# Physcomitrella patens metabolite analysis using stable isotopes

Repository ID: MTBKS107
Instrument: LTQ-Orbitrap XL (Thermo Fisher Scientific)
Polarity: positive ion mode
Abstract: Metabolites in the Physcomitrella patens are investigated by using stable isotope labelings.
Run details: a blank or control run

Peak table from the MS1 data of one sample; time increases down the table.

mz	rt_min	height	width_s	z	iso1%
550.280	47.36	3.0e4	10	1	43
382.223	47.41	3.3e4	16	1	23
518.406	47.66	6.6e4	41	1	29
582.207	47.71	4.4e5	577	-	-
406.280	47.71	2.1e4	15	-	-
338.342	47.88	3.4e5	54	1	23
678.406	48.05	2.6e4	15	1	36
438.285	48.05	2.2e4	15	1	32
550.359	48.17	2.1e4	20	1	23
554.176	48.22	4.7e4	351	-	-
343.332	48.26	6.2e4	15	1	20
371.101	48.39	6.3e4	537	-	-
519.139	48.39	3.1e4	353	-	-
368.425	48.39	2.4e4	28	1	22
688.500	48.39	2.3e4	41	1	53
678.406	48.47	2.5e4	15	-	-
429.336	48.65	4.3e4	87	-	-
516.482	48.69	3.6e4	49	-	-
470.421	48.77	4.8e4	54	-	-
515.479	48.86	1.2e5	51	-	-
327.271	48.86	3.2e4	447	-	-
284.295	49.03	9.8e4	31	1	21
461.330	49.03	2.2e4	318	-	-
495.427	49.12	4.4e4	13	1	31
540.485	49.12	3.9e4	13	1	33
424.241	49.20	2.1e4	406	-	-
496.448	49.20	2.1e4	13	-	-
434.384	49.29	2.6e4	31	-	-
375.322	49.46	1.5e5	13	1	23
706.511	49.54	3.2e4	64	1	37
482.311	49.59	1.9e4	23	-	-
706.438	49.76	3.1e4	16	1	38
466.317	49.84	4.3e4	18	1	24
600.447	49.89	4.8e4	39	1	30
658.489	49.93	2.5e4	131	-	-
604.406	49.97	5.2e4	13	1	33
688.500	49.97	4.4e4	41	1	48
590.390	50.06	3.5e4	15	1	30
375.322	50.10	1.3e5	13	1	18
448.291	50.19	4.8e4	15	1	20
732.526	50.19	2.4e4	244	-	-
534.364	50.19	2.1e4	26	1	29
540.447	50.23	2.1e4	33	1	30
384.347	50.27	3.1e4	18	1	26
516.426	50.27	2.3e4	64	-	-
706.438	50.27	2.3e4	15	-	-
716.531	50.31	2.3e5	25	1	45
534.285	50.40	5.2e5	12	1	36
496.421	50.44	2.6e4	36	1	28
604.406	50.61	1.0e5	15	1	36
452.395	50.65	4.2e4	36	1	19
588.447	50.65	2.3e4	95	1	35
706.437	50.65	2.0e4	16	-	-
466.317	50.74	3.3e4	26	1	24
373.343	50.78	5.2e4	91	-	-
514.447	50.78	1.9e4	32	-	-
477.354	50.83	7.7e4	19	1	30
628.195	50.83	6.3e4	209	1	38
127.100	50.83	3.8e4	340	-	-
576.463	50.83	3.6e4	49	-	-
316.188	50.83	3.5e4	382	-	-
660.219	50.83	2.1e4	390	-	-
408.369	50.87	5.0e4	36	1	29
614.599	50.87	3.7e4	56	1	37
291.166	50.87	2.3e4	288	-	-
546.437	50.91	9.9e4	24	1	30
744.365	50.91	6.6e4	19	1	37
1016.689	50.91	3.4e4	42	1	64
318.185	50.91	2.4e4	359	-	-
364.342	51.00	2.1e4	37	-	-
496.421	51.14	2.6e4	13	-	-
656.226	51.23	6.9e5	400	1	56
487.447	51.23	7.6e4	29	-	-
442.389	51.23	5.0e4	37	1	28
706.510	51.23	4.9e4	35	1	40
289.169	51.23	2.4e4	291	-	-
436.363	51.23	2.4e4	43	-	-
631.526	51.36	5.3e4	32	1	37
452.395	51.36	3.9e4	13	-	-
488.450	51.36	2.7e4	27	-	-
734.542	51.45	2.0e4	64	1	49
408.369	51.49	6.6e4	13	-	-
524.416	51.49	2.1e4	62	-	-
618.422	51.54	6.5e4	19	1	31
632.437	51.58	7.6e4	13	1	31
364.342	51.67	5.5e4	16	1	23
702.516	51.72	2.4e4	134	-	-
552.535	51.76	6.4e4	51	1	39
730.568	51.76	2.8e4	43	-	-
280.264	51.81	8.7e4	14	1	21
672.505	51.81	3.3e4	59	-	-
546.437	51.85	7.4e4	24	1	36
806.526	51.85	2.4e4	27	1	50
530.442	51.90	2.3e4	80	-	-
452.337	51.94	1.5e5	16	1	28
468.332	51.94	7.8e4	16	1	29
760.557	51.94	7.1e4	88	-	-
686.541	51.99	4.1e4	83	1	36
862.589	51.99	2.4e4	37	-	-
614.463	51.99	2.2e4	92	1	34
